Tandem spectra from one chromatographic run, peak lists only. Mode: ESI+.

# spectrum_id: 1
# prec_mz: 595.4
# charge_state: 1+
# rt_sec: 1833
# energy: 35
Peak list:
227.1: 6
254.2: 5
341.3: 6
365.3: 10
366.2: 8
368.8: 5
369.4: 56
424.4: 8
466.3: 58
550.3: 5
551.4: 6
553.2: 5
567.4: 100
572.7: 5
576.3: 9
577.2: 25
578.3: 14
585.7: 7

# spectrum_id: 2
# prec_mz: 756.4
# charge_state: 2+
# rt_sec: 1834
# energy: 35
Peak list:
325.2: 17
424.2: 16
490.3: 14
589.5: 9
594.3: 11
649.5: 29
689.2: 9
706.9: 57
707.6: 16
738.6: 43
900.6: 90
901.7: 16
1001.6: 36
1052.7: 10
1088.7: 100
1089.7: 19
1187.8: 38
1315.8: 15

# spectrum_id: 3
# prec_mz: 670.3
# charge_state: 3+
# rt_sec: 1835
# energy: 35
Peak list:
244.2: 10
617.3: 30
623.3: 100
641.0: 9
647.0: 6
658.9: 10
745.7: 13
810.2: 23
826.8: 7
860.5: 42
861.2: 26
874.4: 15
875.1: 15
883.8: 38
925.3: 19
934.0: 60
934.6: 72
969.8: 7

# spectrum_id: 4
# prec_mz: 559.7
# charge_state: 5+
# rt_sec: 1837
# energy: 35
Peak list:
454.8: 12
497.6: 30
526.3: 13
534.7: 12
538.2: 17
547.3: 14
580.9: 25
595.5: 13
624.0: 11
630.1: 100
642.2: 22
646.7: 79
663.0: 42
671.5: 32
694.7: 15
701.3: 48
740.1: 15
809.5: 15

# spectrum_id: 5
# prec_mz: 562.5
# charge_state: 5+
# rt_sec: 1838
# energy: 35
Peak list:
454.8: 12
501.0: 33
504.9: 16
529.9: 20
538.2: 16
550.0: 20
585.3: 11
585.9: 19
595.5: 13
634.7: 100
645.7: 17
650.2: 78
667.7: 41
674.9: 30
705.6: 18
706.3: 32
740.1: 12
809.5: 18

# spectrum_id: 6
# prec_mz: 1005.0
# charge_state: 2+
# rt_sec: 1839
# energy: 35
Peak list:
745.3: 6
817.9: 6
860.7: 7
874.6: 12
883.7: 7
934.3: 12
959.4: 5
960.2: 5
986.7: 8
987.6: 11
1476.7: 5
1489.6: 11
1623.8: 10
1652.7: 10
1747.7: 10
1748.8: 8
1765.8: 100
1766.9: 33

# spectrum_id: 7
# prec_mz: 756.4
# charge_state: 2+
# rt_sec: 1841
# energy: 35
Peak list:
226.1: 7
325.1: 16
424.3: 13
490.3: 13
589.4: 8
594.3: 11
649.4: 27
707.1: 71
738.4: 33
739.1: 9
900.6: 100
901.7: 14
1001.6: 37
1052.6: 10
1088.6: 92
1089.7: 14
1187.8: 33
1315.8: 15

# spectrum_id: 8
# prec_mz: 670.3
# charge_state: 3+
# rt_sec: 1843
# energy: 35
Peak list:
244.1: 8
617.3: 19
623.3: 78
641.1: 6
653.0: 6
658.6: 8
745.8: 17
795.1: 5
810.3: 16
827.1: 10
860.7: 52
869.7: 7
874.4: 12
875.1: 12
883.7: 30
925.3: 17
934.4: 100
969.8: 5

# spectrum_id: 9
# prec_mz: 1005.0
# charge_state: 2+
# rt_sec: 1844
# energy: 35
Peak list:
745.4: 12
860.4: 14
861.1: 13
874.5: 16
933.9: 18
963.9: 10
972.7: 46
973.7: 10
982.8: 19
983.5: 10
986.7: 10
987.4: 28
1489.7: 13
1652.6: 13
1748.2: 13
1765.8: 100
1766.8: 84
1767.9: 13

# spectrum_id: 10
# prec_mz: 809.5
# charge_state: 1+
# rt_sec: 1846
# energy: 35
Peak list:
369.3: 35
441.2: 18
567.4: 10
580.4: 12
595.5: 43
674.4: 10
693.5: 13
694.5: 19
696.3: 15
710.5: 21
711.6: 36
737.5: 100
765.5: 9
781.5: 27
790.9: 16
791.7: 29
792.6: 21
800.0: 13

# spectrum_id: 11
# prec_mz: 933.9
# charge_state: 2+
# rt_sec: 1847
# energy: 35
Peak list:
745.5: 14
803.4: 13
810.1: 12
889.0: 10
890.6: 10
893.9: 9
902.4: 14
903.4: 10
905.5: 10
912.0: 29
912.8: 10
915.6: 35
916.7: 32
1605.8: 18
1606.9: 18
1623.7: 100
1624.8: 81
1625.9: 17

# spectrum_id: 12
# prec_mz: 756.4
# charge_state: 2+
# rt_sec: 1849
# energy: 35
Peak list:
325.2: 17
424.2: 16
490.3: 11
589.4: 9
594.4: 13
649.6: 28
707.0: 68
707.6: 9
738.6: 47
746.3: 7
900.6: 100
901.7: 12
1001.7: 39
1052.7: 9
1088.7: 96
1089.9: 17
1187.8: 44
1315.8: 18

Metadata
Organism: Homo sapiens
MS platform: Thermo LTQ XL
Preparation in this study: Sweat pooled, frozen, lyophilized; SDS-PAGE in 2 gels (175 ug peptides or 2 ug protein), slices excised, in-gel digested, reversed-phase nanoLC-MS/MS (Easy-Spray PepMap) on LTQ XL.
Material: sweat
Treatment: exercise on treadmill
Fraction: gel slice C
Method: gel loaded with 2ug_Protein
Dataset: The in-gel proteomic characterization of exercise-induced sweat - (part III)
Accession: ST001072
